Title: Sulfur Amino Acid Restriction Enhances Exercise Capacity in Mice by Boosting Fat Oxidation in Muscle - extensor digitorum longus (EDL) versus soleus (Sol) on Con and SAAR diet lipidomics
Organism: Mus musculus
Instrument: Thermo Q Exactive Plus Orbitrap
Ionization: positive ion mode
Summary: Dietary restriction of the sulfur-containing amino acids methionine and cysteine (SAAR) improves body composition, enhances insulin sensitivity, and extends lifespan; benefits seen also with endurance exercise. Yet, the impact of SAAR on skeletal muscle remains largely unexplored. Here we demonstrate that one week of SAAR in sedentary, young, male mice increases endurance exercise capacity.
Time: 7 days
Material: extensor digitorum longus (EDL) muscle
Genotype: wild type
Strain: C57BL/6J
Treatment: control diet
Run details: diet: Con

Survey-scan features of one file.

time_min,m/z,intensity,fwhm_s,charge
7.86,251.179,4.0e5,8,-
7.86,498.355,3.6e5,7,-
7.86,267.210,1.7e5,20,-
7.86,620.403,1.6e5,8,-
7.88,494.324,8.8e5,10,1
7.88,275.200,6.0e5,44,-
7.88,297.082,6.0e5,10,-
7.88,374.290,5.9e5,15,-
7.88,500.371,5.9e5,7,1
7.88,542.426,5.2e5,11,1
7.88,335.279,5.0e5,11,-
7.88,348.238,4.4e5,10,-
7.88,421.232,3.5e5,7,-
7.88,334.191,3.3e5,8,-
7.88,360.362,3.2e5,8,-
7.88,371.101,3.0e5,7,-
7.88,351.193,2.6e5,7,-
7.88,516.366,2.3e5,7,-
7.88,299.061,2.3e5,7,-
7.88,452.394,2.2e5,10,-
7.88,496.421,2.1e5,10,-
7.88,352.305,2.0e5,10,-
7.88,402.321,1.9e5,21,-
7.88,540.447,1.8e5,7,-
7.90,359.211,3.1e5,7,-
7.90,776.572,2.4e5,11,-
7.90,420.295,2.1e5,10,-
7.90,397.213,2.1e5,27,-
7.90,462.342,1.6e5,8,-
7.90,738.442,1.5e5,8,-
7.93,434.311,1.4e6,8,1
7.93,406.279,1.2e6,8,1
7.93,259.154,1.2e6,10,-
7.93,313.273,8.7e5,30,1
7.93,448.327,7.8e5,8,-
7.93,517.256,6.2e5,11,1
7.93,695.340,4.2e5,6,-
7.93,399.177,3.2e5,14,-
7.93,378.248,2.4e5,7,-
7.93,421.330,2.1e5,55,-
7.93,594.378,1.7e5,8,-
7.95,316.284,1.0e6,11,1
7.95,647.261,7.1e5,6,1
7.95,259.169,5.1e5,16,-
7.95,732.546,4.4e5,11,1
7.95,351.099,4.4e5,8,-
7.95,273.185,4.3e5,18,-
7.95,423.346,3.8e5,13,-
7.95,395.315,3.7e5,44,-
7.95,411.346,3.2e5,10,-
7.95,386.232,2.3e5,7,-
7.95,327.159,2.0e5,7,-
7.95,309.206,1.8e5,21,-
7.95,294.211,1.7e5,38,-
7.95,499.403,1.7e5,8,-
7.95,381.262,1.5e5,10,-
7.97,642.342,6.4e5,10,1
7.97,409.331,5.6e5,14,1
7.97,687.443,4.2e5,4,-
7.97,380.258,3.1e5,10,-
7.97,333.242,2.7e5,83,-
7.97,612.468,1.8e5,8,-
7.97,555.453,1.7e5,8,-
7.97,613.277,1.6e5,6,-
7.97,573.463,1.6e5,8,-
7.97,383.279,1.6e5,8,-
8.00,631.469,1.2e6,7,1
8.00,639.365,1.2e6,7,1
8.00,688.520,6.3e5,11,1
8.00,291.252,2.1e5,8,-
8.00,678.254,2.0e5,11,-
8.00,453.357,1.6e5,20,-
8.00,950.524,1.5e5,16,-
8.02,544.339,1.0e6,14,-
8.02,454.373,7.8e5,10,1
8.02,351.308,5.2e5,8,-
8.02,442.388,4.8e5,17,1
8.02,343.203,3.3e5,8,-
8.02,318.206,3.3e5,11,-
8.02,605.381,3.3e5,6,-
8.02,482.420,3.2e5,72,-
8.02,343.224,2.6e5,65,-
8.02,279.159,1.8e5,13,-
8.02,415.361,1.8e5,7,-
8.02,378.263,1.7e5,10,-
8.02,482.324,1.5e5,6,-
8.02,344.227,1.5e5,90,-
8.04,644.494,1.0e6,11,1
8.04,293.208,9.8e5,44,-
8.04,496.436,6.2e5,16,1
8.04,574.316,5.8e5,11,1
8.04,422.324,5.3e5,10,-
8.04,474.357,5.2e5,11,1
8.04,419.313,4.2e5,13,-
8.04,353.304,3.9e5,23,-
8.04,354.263,3.6e5,13,-
8.04,966.518,3.5e5,21,1
8.04,470.420,3.1e5,23,-
8.04,528.426,2.6e5,86,-
8.04,579.271,1.7e5,7,-
